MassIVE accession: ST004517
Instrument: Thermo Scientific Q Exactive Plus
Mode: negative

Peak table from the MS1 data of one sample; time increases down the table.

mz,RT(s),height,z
498.2901,621,8.8e4,1
387.2029,622,1.5e5,1
493.1509,622,1.1e5,1
384.2509,622,9.8e4,-
549.3440,623,1.1e5,1
503.3383,623,1.1e5,1
1047.5642,624,2.6e5,1
225.0772,624,8.1e4,-
484.2741,625,2.1e5,1
381.2285,625,1.9e5,1
423.2756,626,8.9e4,1
485.1857,626,1.7e5,1
583.2949,626,1.1e5,1
225.1135,627,2.3e5,1
279.1605,627,1.5e5,1
497.3124,627,3.5e5,1
329.1398,628,1.0e5,-
343.2128,629,3.0e5,1
373.0931,629,3.0e5,1
1091.5710,629,2.2e5,1
657.3508,629,1.3e5,1
285.1135,629,1.0e5,-
514.2844,629,2.9e5,1
607.3142,629,1.4e5,1
315.1605,629,9.6e4,1
426.1958,630,9.2e5,1
534.3074,631,3.0e5,1
421.2596,631,1.5e5,1
430.2270,631,1.2e5,1
467.2649,631,9.3e4,-
483.3328,631,8.6e4,1
498.2897,631,8.1e4,1
253.1084,632,1.6e5,1
373.1748,633,2.2e5,1
413.2004,633,2.0e5,1
368.1827,633,1.4e5,-
1135.5978,633,2.2e5,1
529.3385,633,1.6e5,1
227.1291,634,1.7e5,1
453.2866,634,1.7e5,1
711.4589,634,8.2e4,1
473.2181,635,6.8e5,1
536.2138,635,9.8e4,1
415.2161,635,8.3e4,-
146.9660,635,7.2e5,-
473.2520,635,4.8e5,1
468.2600,635,3.3e5,1
811.5598,635,2.9e5,1
490.2809,635,2.6e5,-
490.2428,635,1.8e5,1
441.2403,635,1.1e5,1
450.2976,635,1.1e5,-
513.2893,635,1.0e5,1
517.3174,635,9.0e4,1
509.2191,636,1.3e5,1
527.3227,636,1.1e5,1
248.1294,636,1.0e5,1
1047.5638,636,8.2e4,-
485.2215,637,5.1e5,1
271.0614,637,1.3e5,1
1179.6249,637,1.3e5,1
432.2427,638,1.3e5,1
609.3292,638,9.5e4,1
482.2299,639,1.5e5,1
499.3281,639,1.1e5,1
531.2999,639,5.0e5,1
379.2127,640,4.3e5,1
485.1852,640,2.0e5,1
393.2647,640,1.2e5,1
345.2283,641,1.6e5,1
477.2494,641,2.0e5,1
409.1841,641,1.0e5,1
430.2269,641,8.4e4,-
529.2842,642,3.9e5,1
513.3433,643,5.7e5,1
357.0864,643,1.1e5,-
403.1891,644,1.1e5,1
469.2266,645,8.1e5,1
607.3139,645,5.2e5,1
371.1171,645,2.4e5,1
101.9809,645,2.1e5,-
453.2863,646,1.8e5,1
385.1870,646,9.1e4,1
511.3278,646,3.0e5,-
327.2178,646,1.7e5,1
450.2863,647,1.4e5,1
373.2234,647,1.3e5,1
248.1294,648,5.2e5,1
423.2753,648,4.1e5,1
499.3280,648,2.9e5,1
484.2457,648,1.2e5,1
487.3064,648,8.0e4,1
483.3330,648,9.1e4,1
367.1585,649,9.9e5,1
223.1014,649,7.9e4,-
430.2273,649,9.4e4,-
432.2426,650,3.2e5,1
415.1435,650,2.8e5,1
411.1851,650,2.4e5,1
227.1291,650,2.1e5,1
301.1299,650,1.2e5,2
449.2548,651,1.9e5,1
493.2242,651,8.5e5,1
556.2197,651,3.2e5,1
467.2113,651,2.7e5,1
214.8802,651,2.4e5,-
943.5287,651,2.3e5,1
571.1674,651,1.4e5,1
578.2402,651,1.2e5,1
556.2570,651,1.0e5,1
241.8992,651,9.3e4,-
965.5111,651,9.1e4,1
561.2122,651,8.7e4,1
487.2372,652,9.6e5,1
611.3450,652,4.7e5,1
499.3280,652,2.4e5,1
189.8582,652,2.2e5,-
379.2127,652,1.6e5,1
413.2009,652,1.0e5,1
609.3292,652,9.6e4,1
547.3289,653,2.0e5,1
503.3384,653,1.1e5,1
415.2161,654,6.3e5,1
248.0977,654,1.9e5,1
531.3001,654,2.5e5,1
603.2827,655,1.4e5,1
527.2689,655,1.1e5,1
481.3171,656,3.9e5,1
551.3049,656,1.9e5,1
405.2647,656,1.6e5,1
84.9907,656,8.2e4,-
334.1696,657,3.6e5,1
657.3504,657,1.2e5,1
423.2754,657,3.4e5,1
393.2649,657,1.3e5,1
431.2110,658,1.2e5,1
367.2116,658,8.8e4,1
567.2993,658,8.0e4,1
511.3277,659,3.9e5,1
347.1865,659,1.7e5,1
513.3437,659,1.4e5,1
401.0879,659,1.2e5,1
589.3033,660,2.4e5,1
227.1291,661,6.2e5,1
443.2191,661,8.1e4,-
391.2491,661,5.6e5,1
553.3206,661,2.5e5,1
531.2996,661,2.0e5,-
515.2682,661,1.9e5,1
341.1030,662,2.3e5,1
515.3044,662,2.0e5,1
467.2107,662,1.9e5,1
437.2542,662,8.4e4,1
129.9758,662,1.2e5,-
403.2701,663,8.9e5,1
595.2337,663,6.7e5,1
483.3327,663,6.6e5,1
411.1061,663,5.9e5,1
365.1006,663,4.4e5,1
397.0379,663,1.7e5,1
293.1399,663,1.4e5,1
648.1449,663,1.3e5,1
319.0948,663,1.1e5,1
345.1821,663,9.6e4,-
387.1452,663,9.0e4,1
356.0962,663,8.5e4,-
423.2751,664,8.9e5,1
283.1188,664,6.5e5,1
84.0091,664,2.5e5,-
329.1394,664,1.2e5,-
106.0422,664,8.6e4,-
555.3360,665,1.4e5,1
430.2268,665,1.4e5,1
479.3013,665,1.4e5,1
491.1346,666,1.7e5,1
543.2549,666,1.3e5,1
831.5860,666,1.2e5,1
303.1712,666,9.4e4,-
369.1738,666,8.7e4,-
242.1762,666,6.0e5,1
116.9285,666,5.5e5,-
705.4002,666,5.5e5,1
397.1801,666,2.2e5,-
259.1815,666,2.1e5,1
514.2771,666,2.0e5,1
308.1377,666,1.7e5,2
553.2099,666,1.6e5,1
497.3120,666,1.5e5,1
399.2022,666,1.5e5,-
191.0350,666,1.3e5,-
465.2379,666,1.2e5,1
421.2595,666,1.1e5,1
868.5280,666,9.8e4,-
759.4834,666,8.6e4,1
497.3484,666,8.1e4,-
443.2565,667,9.9e5,1
813.5753,667,8.6e5,1
90.6211,667,6.0e5,-
90.7326,667,3.2e5,-
468.2591,667,2.4e5,1
